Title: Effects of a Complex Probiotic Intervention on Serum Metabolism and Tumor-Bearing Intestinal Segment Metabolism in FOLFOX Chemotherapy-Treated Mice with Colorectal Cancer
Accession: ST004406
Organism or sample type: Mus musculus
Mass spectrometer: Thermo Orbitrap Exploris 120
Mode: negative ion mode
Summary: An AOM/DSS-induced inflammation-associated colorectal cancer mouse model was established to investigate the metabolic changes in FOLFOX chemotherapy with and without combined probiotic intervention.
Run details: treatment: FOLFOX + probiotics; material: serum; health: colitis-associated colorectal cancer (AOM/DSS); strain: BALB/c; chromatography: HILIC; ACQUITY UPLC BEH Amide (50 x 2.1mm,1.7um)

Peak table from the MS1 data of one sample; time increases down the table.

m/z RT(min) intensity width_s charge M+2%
680.352 1.91 9.3e5 3 - -
1127.657 1.91 9.0e5 3 1 -
594.374 1.91 4.3e5 2 - -
775.558 1.91 3.9e5 3 - -
80.965 1.91 3.7e5 4 - -
211.108 1.91 3.4e5 15 - -
520.245 1.91 2.3e5 13 - -
85.029 1.91 2.2e5 13 - -
182.031 1.91 2.0e5 10 - -
233.154 1.91 1.5e5 3 - -
897.541 1.92 1.4e6 3 - -
176.038 1.92 1.4e6 3 - -
565.360 1.92 1.3e6 4 - -
1109.712 1.92 6.6e5 4 - -
122.860 1.92 5.7e5 3 - -
1147.689 1.92 4.9e5 2 - -
101.173 1.93 1.3e6 3 - -
506.323 1.93 1.2e6 5 - -
606.375 1.93 1.1e6 4 - -
145.595 1.93 4.9e5 4 - -
88.004 1.93 3.1e5 5 - -
221.640 1.94 1.6e6 3 - -
1092.725 1.94 6.2e5 4 - -
967.550 1.94 6.0e5 3 - -
283.067 1.94 5.5e5 5 - -
327.232 1.94 3.8e5 40 - -
297.242 1.94 3.2e5 26 - -
895.531 1.95 1.8e6 3 - -
514.283 1.95 1.7e6 3 - -
672.370 1.95 9.9e5 4 - -
600.328 1.95 5.6e5 3 - -
670.356 1.97 1.5e6 3 - -
152.023 1.97 1.2e6 5 - -
544.315 1.97 1.1e6 2 - -
806.494 1.97 9.2e5 3 - -
581.319 1.98 1.9e6 3 - -
1063.689 1.98 1.7e6 2 - -
782.494 1.98 1.5e6 6 - -
1097.676 1.98 1.4e6 5 - -
249.087 1.98 8.7e5 3 - -
566.345 1.98 7.6e5 3 - -
810.525 1.98 6.3e5 7 - -
1141.686 1.98 6.2e5 3 1 -
179.031 1.98 5.4e5 14 - -
577.332 1.98 5.1e5 3 - -
119.298 1.98 4.9e5 3 - -
219.175 1.98 4.4e5 40 - -
792.356 1.99 1.5e6 3 - -
822.378 1.99 6.5e5 3 - -
494.323 1.99 6.4e5 3 - -
495.270 1.99 3.6e5 3 - -
211.108 1.99 2.8e5 5 - -
138.838 1.99 2.6e5 3 - -
95.839 2.00 1.9e6 3 - -
84.712 2.00 1.8e6 4 - -
116.743 2.00 1.1e6 3 - -
138.587 2.00 1.0e6 4 - -
576.330 2.00 8.4e5 5 - -
84.823 2.00 6.7e5 3 - -
123.902 2.00 3.9e5 5 - -
116.854 2.00 3.7e5 3 - -
598.371 2.00 3.4e5 7 - -
135.894 2.00 2.0e5 3 - -
636.346 2.01 1.6e6 5 1 -
409.234 2.01 1.0e6 4 - -
1047.658 2.01 9.2e5 3 1 -
768.357 2.01 8.9e5 3 - -
568.394 2.01 5.4e5 3 - -
904.563 2.01 5.1e5 4 - -
1035.659 2.01 4.7e5 3 - -
158.082 2.01 3.7e5 3 - -
129.055 2.01 3.2e5 4 - -
435.250 2.01 2.9e5 3 - -
154.947 2.01 2.9e5 5 - -
228.993 2.01 2.5e5 4 - -
88.040 2.01 2.3e5 9 - -
245.092 2.01 2.1e5 5 - -
227.201 2.01 2.0e5 21 - -
119.034 2.02 1.5e6 4 - -
566.381 2.02 1.5e6 3 - -
973.621 2.02 1.2e6 3 - -
135.031 2.02 1.1e6 5 - -
746.371 2.02 1.1e6 3 - -
349.075 2.02 7.0e5 3 - -
760.389 2.02 6.3e5 3 - -
87.045 2.02 5.7e5 5 - -
201.025 2.02 5.3e5 5 - -
844.405 2.02 5.3e5 3 - -
394.103 2.02 4.1e5 3 - -
109.040 2.02 4.1e5 4 - -
106.041 2.02 2.9e5 3 - -
466.293 2.03 1.7e6 3 1 -
395.099 2.03 1.3e6 3 1 -
151.061 2.03 1.1e6 3 - -
971.606 2.03 1.0e6 2 - -
284.266 2.03 7.9e5 48 - -
1066.459 2.03 7.6e5 3 - -
803.232 2.03 6.0e5 3 - -
461.247 2.03 6.0e5 4 - -
557.134 2.03 4.8e5 3 - -
